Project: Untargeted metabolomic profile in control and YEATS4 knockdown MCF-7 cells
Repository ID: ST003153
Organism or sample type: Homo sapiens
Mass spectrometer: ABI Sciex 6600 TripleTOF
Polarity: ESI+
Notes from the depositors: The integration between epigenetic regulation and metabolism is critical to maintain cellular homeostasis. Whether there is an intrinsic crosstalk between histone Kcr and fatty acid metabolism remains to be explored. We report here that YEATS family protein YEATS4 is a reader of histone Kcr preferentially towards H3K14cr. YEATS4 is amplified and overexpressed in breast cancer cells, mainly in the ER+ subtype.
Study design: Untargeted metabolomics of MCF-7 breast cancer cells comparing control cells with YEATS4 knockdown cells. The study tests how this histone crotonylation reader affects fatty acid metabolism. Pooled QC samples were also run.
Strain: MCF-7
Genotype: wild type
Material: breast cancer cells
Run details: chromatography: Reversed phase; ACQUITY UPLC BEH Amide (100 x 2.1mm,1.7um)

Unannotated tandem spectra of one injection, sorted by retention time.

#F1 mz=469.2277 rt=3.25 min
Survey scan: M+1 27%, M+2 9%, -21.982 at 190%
#m/e|rel. int.
69.0388|7
86.0963|30
89.0620|7
154.0478|7
183.0817|7
205.0068|7
207.1817|7
214.7607|7
274.1772|7
287.1444|7
288.9022|7
308.9948|7
352.1732|7
364.3076|7
380.1852|7
398.1886|37
421.4848|7
469.2232|100

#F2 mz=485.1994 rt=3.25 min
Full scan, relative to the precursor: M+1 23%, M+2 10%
#m/e|rel. int.
89.1097|20
147.0831|20
150.0655|20
173.8010|20
226.8848|20
229.0279|20
313.1565|17
314.0450|17
336.7511|20
342.1134|20
367.1323|20
414.1595|20
457.1883|20
458.9720|20
467.1828|20
469.2263|60
469.3328|20
485.1993|100

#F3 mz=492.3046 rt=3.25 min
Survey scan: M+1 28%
#m/e|rel. int.
86.0989|100
131.8334|11
161.1004|23
174.0605|11
185.1316|34
195.8157|11
212.2431|11
228.9747|11
259.1558|23
274.1911|45
287.1563|64
288.8736|11
289.1364|11
317.0206|11
333.1528|23
358.1908|34
372.8985|11
390.9334|11

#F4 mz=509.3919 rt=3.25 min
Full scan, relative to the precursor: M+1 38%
#m/e|rel. int.
136.0622|9
137.1266|9
154.9124|9
184.0814|100
201.7620|9
221.8788|9
234.0060|9
235.1338|9
238.8703|9
253.7388|9
265.1607|9
272.7108|9
338.6623|9
344.8169|9
366.2765|9
369.8517|9
370.8795|9
423.3044|18

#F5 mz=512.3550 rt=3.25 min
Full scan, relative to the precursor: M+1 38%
#m/e|rel. int.
60.0555|33
104.1109|67
146.0758|33
168.0958|67
184.0814|100
199.0939|33
210.0051|33
287.7782|33
311.2568|33
351.0533|33
354.9082|33
380.9446|33
392.8503|33
416.3991|33
440.3708|33
471.2682|33
486.4786|33
494.0870|33

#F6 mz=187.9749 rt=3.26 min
#m/e|rel. int.
52.9648|20
56.0471|20
58.0030|40
70.0679|40
72.0832|100
79.0410|20
86.0650|20
100.0824|20
101.0026|20
107.0756|20
112.0816|20
129.0518|20
136.0458|20
143.0193|20
146.9042|20
157.1823|20
170.0712|20
171.0660|40

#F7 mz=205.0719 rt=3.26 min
#m/e|rel. int.
40.9092|17
44.0496|17
56.0513|17
58.9973|9
69.0411|9
70.0255|9
71.0488|9
76.0230|17
85.0134|100
85.9776|9
86.9945|9
100.9603|9
102.0392|43
112.9925|9
116.0227|9
122.9472|9
134.0973|9
150.9516|17

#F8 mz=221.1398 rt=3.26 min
#m/e|rel. int.
45.0429|50
56.0524|100
62.9830|100
69.0727|50
78.9336|50
96.0687|50
102.9711|50
131.0519|50
145.0161|43
146.1523|43
147.9331|43
149.0411|50
158.0822|50
161.0879|50
186.0486|50
189.0936|50
204.1203|100
207.9025|50

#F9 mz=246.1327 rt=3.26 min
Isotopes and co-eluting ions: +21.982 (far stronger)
#m/e|rel. int.
79.0560|50
81.0465|50
84.0006|50
85.0692|50
89.9701|50
97.0617|50
98.0751|50
103.0096|50
107.0524|50
109.8506|50
120.0813|100
126.9799|50
128.0320|50
130.0323|50
135.0739|50
136.0147|50
157.0396|50
178.1315|50

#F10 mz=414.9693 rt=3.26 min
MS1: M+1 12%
#m/e|rel. int.
48.0250|6
62.9696|6
98.9804|18
200.8826|6
231.1746|6
256.9726|100
265.3346|5
266.7145|5
271.7415|6
271.9639|5
274.9992|6
279.9339|5
280.1103|5
312.9252|6
332.9758|6
334.1385|6
370.7657|6
373.9631|6

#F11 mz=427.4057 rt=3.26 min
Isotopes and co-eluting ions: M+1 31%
#m/e|rel. int.
42.9457|25
59.0631|25
71.0761|25
72.0820|25
74.0908|25
84.0843|50
94.0123|25
101.1100|25
142.0160|25
144.1071|50
161.1360|25
165.0865|25
201.8518|25
218.0063|25
256.9771|75
367.3881|50
410.3842|75
427.4086|100

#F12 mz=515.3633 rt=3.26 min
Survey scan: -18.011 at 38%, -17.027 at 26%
#m/e|rel. int.
101.0761|50
115.0243|50
136.0524|50
143.0226|50
175.1710|50
198.9452|50
213.1018|50
218.2699|100
230.1266|50
256.9636|50
265.0989|50
268.2384|50
288.8496|50
344.2716|50
370.3194|50
405.0465|50
410.3928|50
427.2052|50
